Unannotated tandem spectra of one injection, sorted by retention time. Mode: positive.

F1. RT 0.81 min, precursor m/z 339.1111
# mz  I
105.0349  1455
163.0765  1237
337.1056  10000

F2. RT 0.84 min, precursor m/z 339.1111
# mz  I
105.0348  723
163.0757  2898
215.0177  729
233.0755  494
337.1042  10000

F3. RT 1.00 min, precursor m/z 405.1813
# mz  I
105.0360  861
149.0593  632
159.0361  495
181.0561  1004
199.0667  4419
200.0696  626
217.0761  10000
218.0802  1154
227.0589  1121
235.0846  2568
245.0711  7856
246.0755  561
263.0805  3977

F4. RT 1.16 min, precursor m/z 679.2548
# mz  I
337.1058  5054
338.1095  1110
365.1377  10000
366.1407  1931

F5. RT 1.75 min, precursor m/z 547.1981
# mz  I
233.0806  1216
337.1065  10000
338.1112  2354

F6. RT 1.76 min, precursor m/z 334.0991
# mz  I
105.0343  2761
149.0604  10000
150.0646  961

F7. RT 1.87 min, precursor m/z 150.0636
# mz  I
77.0406  1776
78.0438  434
95.0503  2639
105.0352  10000
106.0411  1055
150.0648  544

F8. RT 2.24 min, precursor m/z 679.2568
# mz  I
337.1081  6182
338.1097  1039
365.1399  10000
366.1435  2209

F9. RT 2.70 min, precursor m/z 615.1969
# mz  I
301.0764  1499
337.1097  10000
338.1112  1987

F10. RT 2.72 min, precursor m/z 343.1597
# mz  I
105.0356  9727
106.0398  638
163.0774  10000
164.0797  1115
257.0786  448

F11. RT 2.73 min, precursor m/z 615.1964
# mz  I
301.0759  1129
337.1096  10000
338.1143  2139

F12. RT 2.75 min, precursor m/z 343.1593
# mz  I
105.0357  7612
106.0394  718
163.0782  10000
164.0817  1478
165.0835  532

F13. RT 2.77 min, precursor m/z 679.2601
# mz  I
337.1103  5518
338.1133  1085
365.1416  10000
366.1444  2064

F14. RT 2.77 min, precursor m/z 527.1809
# mz  I
185.0466  654
220.0712  681
221.0774  786
283.1571  648
285.0646  504
329.0917  2029
337.0818  536
337.1103  622
383.1430  955
425.1468  674
465.1797  1375
467.1645  897
527.1814  10000

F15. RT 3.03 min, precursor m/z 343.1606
# mz  I
105.0354  8740
106.0409  550
163.0779  10000
164.0826  1079
181.0571  575
285.0747  540
341.2021  1145

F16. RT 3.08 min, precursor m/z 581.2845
# mz  I
207.1026  696
265.1473  4351
266.1516  522
267.1621  8628
268.1670  1404
337.1110  10000
338.1155  1947
365.1417  547

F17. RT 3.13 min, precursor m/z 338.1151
# mz  I
105.0384  2832
215.0274  3545
338.1136  10000

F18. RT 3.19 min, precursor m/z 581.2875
# mz  I
265.1459  1630
267.1624  9346
268.1640  1302
337.1128  10000
338.1141  2612

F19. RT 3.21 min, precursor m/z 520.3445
# mz  I
87.0426  450
89.0627  6494
131.0739  552
133.0892  10000
134.0912  501
175.0907  421
177.1167  4092
221.1451  850
267.1655  490
291.1240  720
337.1121  1530
503.3173  2681
504.3212  676
517.2330  501
520.3399  461

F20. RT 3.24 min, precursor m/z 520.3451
# mz  I
89.0625  5425
90.0682  500
131.0746  510
133.0884  10000
134.0918  1110
177.1169  4072
221.1457  991
267.1607  787
307.1566  550
337.1182  1000
338.1205  604
503.3176  1763
504.3191  881
517.2252  738

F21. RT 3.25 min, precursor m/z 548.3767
# mz  I
133.0898  436
233.0821  1332
337.1126  10000
338.1164  1562

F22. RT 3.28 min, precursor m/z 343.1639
# mz  I
105.0363  8325
107.0903  435
140.0498  527
153.0578  1003
155.0730  624
163.0795  10000
164.0852  635
181.0540  6738
182.0582  404
341.2025  1664

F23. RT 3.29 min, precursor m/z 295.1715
# mz  I
121.0422  3000
136.0603  491
137.0672  575
139.0530  10000
139.1183  569
140.0493  640
163.0325  763
197.0173  1015
207.0519  575
211.0816  924
215.0300  1481
237.0985  1228
251.0929  511
271.1353  543
293.1408  1028
295.1704  1887

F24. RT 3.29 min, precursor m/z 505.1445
# mz  I
105.0359  478
162.0319  748
163.0788  564
181.0548  2428
182.0583  595
233.0870  754
263.1284  466
265.1506  1539
266.1480  490
267.0667  515
267.1626  1722
273.0289  521
291.0431  601
337.1134  809
505.1440  10000

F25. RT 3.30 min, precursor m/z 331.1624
# mz  I
105.0362  2644
149.0636  10000
150.0671  1147

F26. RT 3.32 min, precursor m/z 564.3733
# mz  I
87.0478  514
89.0628  4343
131.0754  562
133.0898  10000
134.0874  591
175.1015  654
177.1167  3926
221.1423  600
249.1172  740
251.1318  641
265.1697  495
267.1665  816
307.1585  692
321.1373  578
337.1119  3372
338.1169  1025
365.1447  444
547.3452  1876
548.3516  555
564.3707  711

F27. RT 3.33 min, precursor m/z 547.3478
# mz  I
89.0636  1333
133.0894  1434
177.1186  747
233.0846  1125
267.1632  1860
305.1443  522
307.1608  958
319.1046  600
337.1125  10000
338.1172  2803
545.2094  1044

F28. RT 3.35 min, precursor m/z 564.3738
# mz  I
89.0637  6709
131.0729  1015
133.0884  7520
177.1171  6069
181.0549  759
221.1471  995
249.1177  1044
250.1167  1005
251.1316  1832
267.1645  5259
268.1651  867
301.1323  966
307.1618  1271
309.2023  1418
319.1060  1163
321.1410  956
323.1515  1606
337.1138  10000
338.1184  1646
353.2217  759
365.1482  1832
399.0844  1823
547.3423  1832
548.3548  1113

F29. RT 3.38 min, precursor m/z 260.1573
# mz  I
105.0394  656
109.1061  819
123.0836  1323
131.0896  479
133.1043  939
143.1119  769
149.0992  611
149.1418  561
151.1189  977
160.0668  3467
172.0659  3586
173.0714  901
173.1380  542
188.0599  555
189.0684  1644
197.0166  1393
209.1565  939
215.0260  630
223.0908  737
242.1502  617
260.1562  10000

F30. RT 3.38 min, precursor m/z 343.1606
# mz  I
105.0367  10000
106.0397  608
140.0508  773
149.0291  895
153.0570  934
163.0798  9297
164.0844  1404
181.0548  2712
185.0107  470
185.0585  536
197.0148  492
215.0265  492
299.1015  707
341.2036  552

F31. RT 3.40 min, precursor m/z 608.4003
# mz  I
89.0632  2563
133.0900  4365
177.1168  2013
221.1430  599
267.1635  10000
268.1665  1335
337.1134  468
365.1465  1685
591.3749  1300
608.3968  468

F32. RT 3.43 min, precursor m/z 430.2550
# mz  I
99.0477  503
102.0940  425
115.0423  1180
123.1199  1899
159.0702  3047
216.1285  10000
217.1321  1531
242.1435  639
430.2545  1099

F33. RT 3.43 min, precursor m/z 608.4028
# mz  I
89.0627  1324
133.0876  2759
177.1157  1268
267.1635  10000
268.1680  1194
291.1272  674
293.1431  466
295.1612  580
337.1165  933
365.1471  2068
591.3703  676
608.3992  486

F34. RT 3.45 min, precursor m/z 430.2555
# mz  I
81.0734  560
99.0449  576
102.0941  771
115.0422  1484
123.1207  2129
159.0699  3411
216.1287  10000
217.1344  1310
242.1434  788
430.2556  945

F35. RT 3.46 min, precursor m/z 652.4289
# mz  I
89.0630  575
133.0893  1692
177.1163  622
337.1137  10000
338.1168  1895
635.4019  571

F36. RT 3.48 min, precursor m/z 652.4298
# mz  I
89.0622  481
133.0899  1007
177.1157  434
337.1140  10000
338.1173  1694

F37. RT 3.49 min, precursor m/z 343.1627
# mz  I
105.0367  9600
106.0364  780
125.0991  590
161.0728  547
163.0798  10000
164.0814  596
175.1159  608
181.0552  2014
191.0391  762
215.0311  596
341.1727  786
341.2075  694

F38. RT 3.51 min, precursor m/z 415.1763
# mz  I
167.0760  415
173.0660  617
205.0904  812
217.0909  649
227.0656  2937
245.0761  9399
246.0791  1014
263.0871  10000
264.0907  892
281.1017  738
415.1807  746

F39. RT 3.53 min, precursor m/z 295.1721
# mz  I
121.0437  1826
139.0536  10000
140.0564  631
227.0657  454
245.0749  1015
263.0889  470
293.1557  419
295.1725  3408

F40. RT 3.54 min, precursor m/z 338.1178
# mz  I
89.0640  4897
102.0705  2069
133.0894  2225
245.0770  2120
263.0862  2986
336.2053  2881
338.1205  10000

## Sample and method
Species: Homo sapiens
Instrument: maXis
Preparation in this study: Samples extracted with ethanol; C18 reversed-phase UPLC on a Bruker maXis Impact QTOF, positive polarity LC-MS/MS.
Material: skin swab
Clinical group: healthy late preterm infant
Method: C18 RP-UPLC maXis Impact positive mode
Keywords: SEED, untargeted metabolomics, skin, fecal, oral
